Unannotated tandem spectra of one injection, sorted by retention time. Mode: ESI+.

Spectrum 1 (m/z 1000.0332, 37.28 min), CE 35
major [above 40% of base peak]: m/z 981.7179, 983.8608

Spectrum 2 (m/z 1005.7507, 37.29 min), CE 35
major [above 40% of base peak]: m/z 990.5088, 994.3064

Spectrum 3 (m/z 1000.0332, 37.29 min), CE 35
major [above 40% of base peak]: m/z 973.2043, 984.3936

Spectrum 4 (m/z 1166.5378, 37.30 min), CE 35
major [above 40% of base peak]: m/z 1143.3474, 1145.1882, 1147.5808, 1148.4485, 1149.3987, 1150.6896, 1151.8545, 1152.8826

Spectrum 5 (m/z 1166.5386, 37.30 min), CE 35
major [above 40% of base peak]: m/z 1126.5063, 1148.6309, 1150.2305, 1150.9542, 1152.3062

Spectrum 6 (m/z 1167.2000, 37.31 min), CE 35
major [above 40% of base peak]: m/z 1124.1970, 1144.8661, 1148.0997, 1150.0403

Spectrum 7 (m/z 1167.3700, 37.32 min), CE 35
major [above 40% of base peak]: m/z 1147.5255, 1148.4707, 1150.3885
moderate [10-40%]: m/z 1151.2393

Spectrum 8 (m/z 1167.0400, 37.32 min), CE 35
major [above 40% of base peak]: m/z 1125.7753, 1126.5535, 1129.2421, 1133.3245, 1134.2994, 1140.9137, 1147.6614, 1148.4745, 1150.5859, 1152.4058

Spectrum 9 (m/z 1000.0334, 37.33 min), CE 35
major [above 40% of base peak]: m/z 974.1591, 984.6248, 985.5010
moderate [10-40%]: m/z 987.7670

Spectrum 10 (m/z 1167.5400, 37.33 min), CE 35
major [above 40% of base peak]: m/z 1126.5942, 1138.2897, 1140.7820, 1146.4751, 1148.0840, 1149.0398, 1152.6050
moderate [10-40%]: m/z 1154.0811

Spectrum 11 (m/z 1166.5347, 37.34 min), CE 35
major [above 40% of base peak]: m/z 1131.3774, 1138.2528, 1139.0205, 1145.4246, 1147.7639, 1148.4508, 1150.3514

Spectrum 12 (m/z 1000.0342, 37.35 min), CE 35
major [above 40% of base peak]: m/z 976.3937, 983.4316, 984.5490

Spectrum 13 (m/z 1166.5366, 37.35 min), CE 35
major [above 40% of base peak]: m/z 1138.7821, 1142.8330, 1143.9539, 1146.0302, 1147.6403, 1148.6252, 1153.0186

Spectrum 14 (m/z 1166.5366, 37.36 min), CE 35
major [above 40% of base peak]: m/z 1129.2278, 1134.5876, 1145.6194, 1147.7280, 1148.3904, 1150.6205, 1152.0972

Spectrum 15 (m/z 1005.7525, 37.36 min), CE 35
major [above 40% of base peak]: m/z 990.3079, 993.7024

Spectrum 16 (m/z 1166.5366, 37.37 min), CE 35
major [above 40% of base peak]: m/z 1126.5408, 1138.9260, 1139.9412, 1145.0220, 1148.3464, 1150.4631, 1151.5027, 1152.3809

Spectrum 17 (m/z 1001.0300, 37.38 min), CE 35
major [above 40% of base peak]: m/z 984.5188

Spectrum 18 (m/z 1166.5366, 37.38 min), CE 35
major [above 40% of base peak]: m/z 1129.2034, 1145.2966, 1148.3574, 1150.7507, 1152.1506

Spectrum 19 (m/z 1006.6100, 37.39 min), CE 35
major [above 40% of base peak]: m/z 977.7776, 990.0747

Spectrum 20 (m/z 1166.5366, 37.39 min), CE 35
major [above 40% of base peak]: m/z 1126.5555, 1133.5702, 1144.9933, 1146.3042, 1147.7466, 1150.3689, 1152.3141

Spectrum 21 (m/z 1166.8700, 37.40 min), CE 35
major [above 40% of base peak]: m/z 1124.6313, 1129.0897, 1145.1478, 1147.7192, 1148.3491, 1150.4420, 1152.2880
moderate [10-40%]: m/z 1126.3743, 1143.6650

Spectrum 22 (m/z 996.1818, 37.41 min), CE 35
major [above 40% of base peak]: m/z 979.7839, 980.4475

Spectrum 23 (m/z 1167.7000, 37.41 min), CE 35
major [above 40% of base peak]: m/z 1148.2941, 1149.1453, 1152.4403
moderate [10-40%]: m/z 1142.5461, 1143.7410, 1145.9956

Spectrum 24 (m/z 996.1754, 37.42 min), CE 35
major [above 40% of base peak]: m/z 980.4348, 981.8628, 984.1875

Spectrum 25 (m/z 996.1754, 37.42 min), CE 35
major [above 40% of base peak]: m/z 1129.9330, 1141.0673, 1143.7784, 1146.5397, 1355.0645, 1985.6859
moderate [10-40%]: m/z 1124.9526, 1126.9999, 1129.3145, 1141.7322, 1148.3140, 1150.7229, 1351.3876, 1933.8502

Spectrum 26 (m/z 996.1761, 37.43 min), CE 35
major [above 40% of base peak]: m/z 976.0596, 980.3756

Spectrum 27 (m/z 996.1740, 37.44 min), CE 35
major [above 40% of base peak]: m/z 980.2227

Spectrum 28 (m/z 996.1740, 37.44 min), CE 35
major [above 40% of base peak]: m/z 980.3069, 981.1531

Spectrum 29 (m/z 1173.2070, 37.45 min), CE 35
major [above 40% of base peak]: m/z 1147.1816, 1152.0762, 1152.7603, 1154.6359, 1155.3645
moderate [10-40%]: m/z 1133.2684

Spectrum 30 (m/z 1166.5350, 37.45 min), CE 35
major [above 40% of base peak]: m/z 1129.6914, 1147.8680, 1148.7073, 1151.0817, 1152.0195, 1152.6747
moderate [10-40%]: m/z 1126.8894

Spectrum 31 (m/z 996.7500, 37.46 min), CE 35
major [above 40% of base peak]: m/z 972.8171, 976.4506, 980.4690, 981.1882, 984.3037
moderate [10-40%]: m/z 875.0792, 963.7213, 966.2827, 975.2422, 978.1185, 982.3251, 983.3953, 985.3572, 986.2065

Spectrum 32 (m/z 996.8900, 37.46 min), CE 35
major [above 40% of base peak]: m/z 980.4458
moderate [10-40%]: m/z 934.9928, 956.5542, 958.0083, 961.8182, 964.4329, 965.2534, 968.9839, 969.7296, 974.3319, 977.7612, 982.0209, 983.1720, 985.6401

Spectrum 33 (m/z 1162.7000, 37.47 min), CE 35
major [above 40% of base peak]: m/z 1136.2549, 1138.5999, 1140.8635, 1143.2256, 1144.0515, 1146.3129, 1148.2720

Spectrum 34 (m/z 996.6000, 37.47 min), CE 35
major [above 40% of base peak]: m/z 980.3416, 984.1802
moderate [10-40%]: m/z 945.2329, 949.2253, 953.4119, 962.1847, 964.2983, 968.9875, 973.1940, 974.1349, 975.3702, 976.4918, 982.1805, 985.4202

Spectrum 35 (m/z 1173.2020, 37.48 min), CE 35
major [above 40% of base peak]: m/z 1136.3392, 1152.0859, 1154.7085, 1159.1871
moderate [10-40%]: m/z 1156.6295, 1157.6272

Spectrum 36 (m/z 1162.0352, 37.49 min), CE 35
major [above 40% of base peak]: m/z 1125.1096, 1143.6780, 1147.5697
moderate [10-40%]: m/z 1136.2611, 1146.4529, 1148.2303, 1149.4292

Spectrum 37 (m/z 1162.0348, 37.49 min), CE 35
major [above 40% of base peak]: m/z 1125.0068, 1126.5576, 1138.6360, 1140.5935, 1143.0000, 1143.8212, 1148.3184, 1150.6843

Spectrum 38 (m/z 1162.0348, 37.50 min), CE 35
major [above 40% of base peak]: m/z 1141.5183, 1143.2920, 1144.1798, 1145.4304, 1146.2607, 1148.2405

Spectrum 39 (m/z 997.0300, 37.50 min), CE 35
major [above 40% of base peak]: m/z 980.2827

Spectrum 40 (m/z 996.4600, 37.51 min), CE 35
major [above 40% of base peak]: m/z 978.1381, 980.4392, 984.4546

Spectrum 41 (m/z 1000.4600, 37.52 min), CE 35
major [above 40% of base peak]: m/z 977.7400, 984.6598, 987.6718

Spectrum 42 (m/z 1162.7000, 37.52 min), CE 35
major [above 40% of base peak]: m/z 1124.9543, 1140.9546, 1143.3384, 1144.0515, 1144.9822, 1147.7997

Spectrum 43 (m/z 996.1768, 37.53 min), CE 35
major [above 40% of base peak]: m/z 978.1481, 980.3877

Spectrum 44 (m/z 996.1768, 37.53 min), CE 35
major [above 40% of base peak]: m/z 980.8148, 984.2411

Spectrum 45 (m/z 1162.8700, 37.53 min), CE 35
major [above 40% of base peak]: m/z 1125.2859, 1134.7397, 1140.7366, 1143.9847, 1148.1440
moderate [10-40%]: m/z 1148.9310

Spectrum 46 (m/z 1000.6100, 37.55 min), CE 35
major [above 40% of base peak]: m/z 981.7538, 983.0063, 984.3842

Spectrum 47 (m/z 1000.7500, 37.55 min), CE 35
major [above 40% of base peak]: m/z 984.1687, 985.4734, 986.5339

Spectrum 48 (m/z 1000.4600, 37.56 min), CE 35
major [above 40% of base peak]: m/z 984.0581, 988.3722

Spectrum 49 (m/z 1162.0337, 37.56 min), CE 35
major [above 40% of base peak]: m/z 1143.9071, 1146.1224, 1147.9463
moderate [10-40%]: m/z 1121.9124, 1126.5896

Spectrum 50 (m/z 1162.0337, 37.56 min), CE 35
major [above 40% of base peak]: m/z 1143.4047, 1145.1410, 1147.9019, 1148.9304
moderate [10-40%]: m/z 1136.3190, 1138.1708, 1146.2097

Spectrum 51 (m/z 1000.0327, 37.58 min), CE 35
major [above 40% of base peak]: m/z 984.3141, 985.5953, 987.9929

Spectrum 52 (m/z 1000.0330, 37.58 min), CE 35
major [above 40% of base peak]: m/z 983.7603, 984.5170

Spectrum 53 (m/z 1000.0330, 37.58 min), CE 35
major [above 40% of base peak]: m/z 982.0605, 984.5129

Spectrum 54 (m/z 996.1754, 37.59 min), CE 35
major [above 40% of base peak]: m/z 980.3756

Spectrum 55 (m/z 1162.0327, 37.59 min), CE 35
major [above 40% of base peak]: m/z 1125.1979, 1140.8639, 1142.8904, 1143.7795, 1145.8621, 1147.7363

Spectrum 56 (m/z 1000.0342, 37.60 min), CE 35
major [above 40% of base peak]: m/z 984.6836

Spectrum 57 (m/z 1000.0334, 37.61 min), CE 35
major [above 40% of base peak]: m/z 988.0647

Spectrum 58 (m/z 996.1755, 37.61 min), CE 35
major [above 40% of base peak]: m/z 980.5752

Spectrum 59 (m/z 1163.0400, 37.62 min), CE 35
major [above 40% of base peak]: m/z 1124.9584, 1140.6899, 1142.8557, 1143.6914, 1146.2367, 1147.3604, 1148.3063

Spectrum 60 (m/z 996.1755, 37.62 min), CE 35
major [above 40% of base peak]: m/z 980.5066

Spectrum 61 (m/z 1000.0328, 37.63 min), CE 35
major [above 40% of base peak]: m/z 981.8799, 982.6243, 984.1913, 989.4441

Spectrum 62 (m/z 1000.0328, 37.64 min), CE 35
major [above 40% of base peak]: m/z 984.4470

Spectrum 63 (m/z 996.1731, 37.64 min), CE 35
major [above 40% of base peak]: m/z 980.7279, 982.6892, 984.2537

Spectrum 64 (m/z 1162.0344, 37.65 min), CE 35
major [above 40% of base peak]: m/z 1127.0299, 1141.5789, 1143.4471, 1146.2212, 1148.4495

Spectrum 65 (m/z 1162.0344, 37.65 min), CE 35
major [above 40% of base peak]: m/z 1138.8333, 1143.5685, 1147.4991

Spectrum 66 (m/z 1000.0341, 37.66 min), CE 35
major [above 40% of base peak]: m/z 981.8508, 984.3141

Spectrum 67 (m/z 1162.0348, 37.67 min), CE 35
major [above 40% of base peak]: m/z 1119.3049, 1125.4323, 1136.3960, 1138.0815, 1140.7020, 1143.0793, 1143.7476, 1145.8538, 1146.8348, 1148.0310, 1151.1141

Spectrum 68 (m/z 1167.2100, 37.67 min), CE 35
major [above 40% of base peak]: m/z 1126.4607, 1129.6442, 1144.8762, 1147.9353, 1150.7698, 1152.2491
moderate [10-40%]: m/z 1128.5316, 1140.2997, 1145.6744

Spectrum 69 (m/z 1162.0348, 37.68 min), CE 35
major [above 40% of base peak]: m/z 1129.4185, 1138.0522, 1140.7705, 1143.3641, 1144.3713, 1147.6619, 1150.7856

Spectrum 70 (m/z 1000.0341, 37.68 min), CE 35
major [above 40% of base peak]: m/z 981.6140, 982.3147

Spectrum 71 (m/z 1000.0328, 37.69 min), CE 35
major [above 40% of base peak]: m/z 974.1935, 984.2202

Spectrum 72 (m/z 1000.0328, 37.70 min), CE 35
major [above 40% of base peak]: m/z 981.9106, 983.9973, 984.8701

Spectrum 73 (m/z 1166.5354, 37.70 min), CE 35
major [above 40% of base peak]: m/z 1148.1957
moderate [10-40%]: m/z 1113.2719, 1129.3447, 1140.6577, 1152.3696

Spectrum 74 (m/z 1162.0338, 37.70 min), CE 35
major [above 40% of base peak]: m/z 1143.4894, 1147.5770
moderate [10-40%]: m/z 1121.7097, 1138.2802, 1145.3514, 1146.1938

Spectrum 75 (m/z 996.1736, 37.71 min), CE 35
major [above 40% of base peak]: m/z 978.4745, 981.0397

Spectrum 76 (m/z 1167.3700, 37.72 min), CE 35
major [above 40% of base peak]: m/z 1126.6184, 1129.5083, 1143.4421, 1145.5378, 1147.6927, 1148.5883, 1149.6401, 1150.8757

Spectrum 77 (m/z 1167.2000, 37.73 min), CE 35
major [above 40% of base peak]: m/z 1117.3469, 1129.3732, 1134.1014, 1135.7859, 1145.1638, 1145.9807, 1148.3705, 1150.9990, 1152.3788

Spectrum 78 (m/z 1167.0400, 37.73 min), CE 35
major [above 40% of base peak]: m/z 1138.7319, 1145.4958, 1148.1829
moderate [10-40%]: m/z 1126.4449, 1142.5049, 1150.7742, 1152.4847

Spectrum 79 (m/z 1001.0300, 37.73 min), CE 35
major [above 40% of base peak]: m/z 984.4304, 987.8923, 989.3508

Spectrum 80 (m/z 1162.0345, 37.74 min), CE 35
major [above 40% of base peak]: m/z 1124.7368, 1129.0197, 1143.5802, 1144.6538, 1146.1055
moderate [10-40%]: m/z 1119.3833, 1126.7592, 1133.1884, 1138.3650, 1148.0636

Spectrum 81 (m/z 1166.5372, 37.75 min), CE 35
major [above 40% of base peak]: m/z 1139.0181, 1140.0365, 1142.8562, 1148.2246, 1150.8723, 1152.3420
moderate [10-40%]: m/z 1145.1293

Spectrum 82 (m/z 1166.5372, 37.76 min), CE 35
major [above 40% of base peak]: m/z 1128.1821, 1129.3982, 1131.3313, 1134.4698, 1144.9431, 1146.0839, 1148.1953, 1149.5591, 1150.6196, 1152.3337

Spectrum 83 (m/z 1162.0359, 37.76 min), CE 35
major [above 40% of base peak]: m/z 1143.3270, 1144.0305, 1146.2329, 1148.1210, 1150.7871
moderate [10-40%]: m/z 1119.4308, 1121.9893, 1145.1890

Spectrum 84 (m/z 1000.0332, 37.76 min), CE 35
major [above 40% of base peak]: m/z 984.6830

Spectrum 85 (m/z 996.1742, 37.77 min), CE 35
major [above 40% of base peak]: m/z 980.1813, 980.8080, 981.9436

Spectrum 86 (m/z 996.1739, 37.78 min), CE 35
major [above 40% of base peak]: m/z 980.4819

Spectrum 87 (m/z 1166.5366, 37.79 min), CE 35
major [above 40% of base peak]: m/z 1133.6823, 1147.7810, 1148.4286, 1149.4941, 1150.3250, 1152.1732, 1153.4012

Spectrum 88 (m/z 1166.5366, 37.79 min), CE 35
major [above 40% of base peak]: m/z 1145.5146, 1148.2821, 1149.8369, 1150.9003
moderate [10-40%]: m/z 1129.4176, 1136.1802, 1142.3354

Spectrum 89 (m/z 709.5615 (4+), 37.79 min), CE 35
major [above 40% of base peak]: m/z 835.8120, 836.4295, 883.5049, 898.2485
moderate [10-40%]: m/z 669.7050, 673.9216, 684.1527, 691.2669, 797.7863, 830.2253, 917.1480, 921.1642, 1939.8456, 1998.5618

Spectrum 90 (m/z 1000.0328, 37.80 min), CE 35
major [above 40% of base peak]: m/z 981.8153, 983.9731, 984.6257, 987.9556, 988.9855

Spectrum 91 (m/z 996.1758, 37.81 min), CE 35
major [above 40% of base peak]: m/z 980.4700, 983.4532

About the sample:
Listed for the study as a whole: food metagenome, blank sample
Acquired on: LTQ-FT (Thermo Fisher Scientific)
Run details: food: Bread; organism: food metagenome
Study: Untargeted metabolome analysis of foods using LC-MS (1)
